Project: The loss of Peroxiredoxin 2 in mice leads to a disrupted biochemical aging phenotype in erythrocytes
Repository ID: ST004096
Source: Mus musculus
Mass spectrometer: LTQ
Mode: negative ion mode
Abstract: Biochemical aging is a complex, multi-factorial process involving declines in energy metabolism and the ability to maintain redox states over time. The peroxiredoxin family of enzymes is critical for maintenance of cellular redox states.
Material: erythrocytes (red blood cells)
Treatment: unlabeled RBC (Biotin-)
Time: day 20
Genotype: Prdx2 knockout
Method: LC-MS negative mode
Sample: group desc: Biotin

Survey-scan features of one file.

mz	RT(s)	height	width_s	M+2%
446.4	349	4.5e4	38	-
406.6	349	2.4e4	32	-
834.6	350	2.9e4	14	-
778.1	350	2.4e4	10	-
528.4	350	2.0e4	2	-
718.6	350	1.8e4	31	-
593.9	351	9.2e4	2	9
580.0	351	4.7e4	2	10
662.7	351	1.8e4	14	-
459.4	352	1.7e4	8	-
350.6	352	8.4e4	2	-
349.7	352	2.8e4	2	-
183.2	352	2.4e4	63	-
436.5	352	1.6e4	2	-
759.6	353	3.8e4	39	-
763.4	353	1.9e4	5	-
810.4	353	2.0e5	7	14
788.5	353	1.7e4	13	-
106.0	354	2.3e4	3	-
838.4	354	1.6e4	8	-
570.0	355	3.4e4	2	-
556.1	355	2.2e4	3	-
311.4	355	1.5e5	2	-
175.0	355	1.8e4	34	-
250.3	355	1.5e4	10	-
835.7	355	1.5e4	3	-
473.9	356	5.8e4	2	-
475.2	356	1.8e4	2	-
462.3	356	1.6e4	2	-
789.5	357	2.7e4	37	-
135.1	357	2.1e4	34	-
105.9	358	1.8e4	4	-
337.4	358	1.5e4	2	-
184.1	358	3.7e4	51	-
582.1	358	2.9e4	2	18
596.0	359	5.4e4	2	11
648.6	359	2.6e4	34	-
179.1	359	2.2e4	50	-
662.8	359	2.0e4	15	-
776.8	359	1.5e4	3	-
885.5	359	9.8e4	8	-
124.1	359	4.8e4	41	-
618.6	360	3.2e4	3	-
166.1	360	2.0e4	51	-
241.3	360	1.4e4	25	-
832.6	360	1.1e5	13	-
480.3	360	9.5e4	2	7
556.1	360	9.3e4	2	6
367.4	360	2.0e4	4	-
339.4	360	1.7e4	2	-
541.1	360	1.6e4	3	-
569.9	360	1.4e5	2	7
500.0	360	2.7e4	2	-
555.4	360	2.2e4	4	-
106.3	361	5.0e4	3	-
542.0	361	2.8e4	3	-
835.0	361	1.9e4	4	-
761.6	361	1.4e4	33	-
559.5	362	3.1e4	37	-
887.6	362	2.5e4	11	-
832.1	362	2.3e5	3	-
804.7	363	1.7e4	5	-
832.9	364	1.6e5	6	-
874.6	364	4.5e4	38	-
786.4	364	1.8e4	9	-
345.4	364	2.3e5	38	-
595.9	365	3.8e4	2	20
582.1	365	2.1e4	3	-
325.3	365	1.8e4	3	-
173.0	366	7.4e4	30	-
762.6	366	1.8e4	12	-
560.6	366	1.6e4	35	-
791.5	367	1.7e4	22	-
832.0	367	3.3e5	11	-
819.2	368	4.6e4	16	-
831.2	369	4.5e4	2	-
106.0	369	2.1e4	6	-
836.1	369	2.4e4	9	-
186.1	370	4.7e4	47	-
790.6	370	2.2e4	18	-
834.2	371	6.0e4	10	-
805.2	371	1.5e4	4	-
818.2	371	1.0e5	13	-
465.4	372	6.2e4	2	13
526.8	372	1.9e4	2	12
164.1	373	1.7e4	59	-
165.1	374	4.0e4	50	-
808.0	374	1.6e4	6	-
822.2	374	1.5e4	9	28
817.5	374	1.4e4	5	-
820.2	374	2.9e4	12	-
161.1	374	2.2e4	48	-
831.6	375	1.0e5	3	-
834.7	375	2.5e4	3	-
409.4	375	1.4e5	3	7
873.6	375	6.0e4	39	-
764.4	375	4.8e4	4	14
794.2	375	1.6e4	6	-
163.2	376	1.6e4	58	-
854.3	376	5.3e4	3	24
159.1	378	3.3e4	43	-
145.0	378	1.5e5	8	-
228.9	378	2.7e4	7	-
190.3	381	9.8e4	2	-
189.3	381	2.0e4	3	-
199.2	381	1.9e4	8	-
213.2	381	6.9e5	8	2
254.4	381	1.4e5	11	-
253.4	381	5.0e4	10	-
151.1	381	1.9e4	57	-
133.2	382	5.5e4	9	-
158.3	385	8.6e4	2	-
106.5	386	1.6e4	5	-
122.4	394	2.1e4	5	-
122.4	399	2.6e4	5	-
101.2	401	3.6e4	2	-
103.2	401	3.3e4	2	-
102.2	401	2.0e4	2	-
122.4	405	1.9e4	3	-
102.2	432	1.8e4	2	-
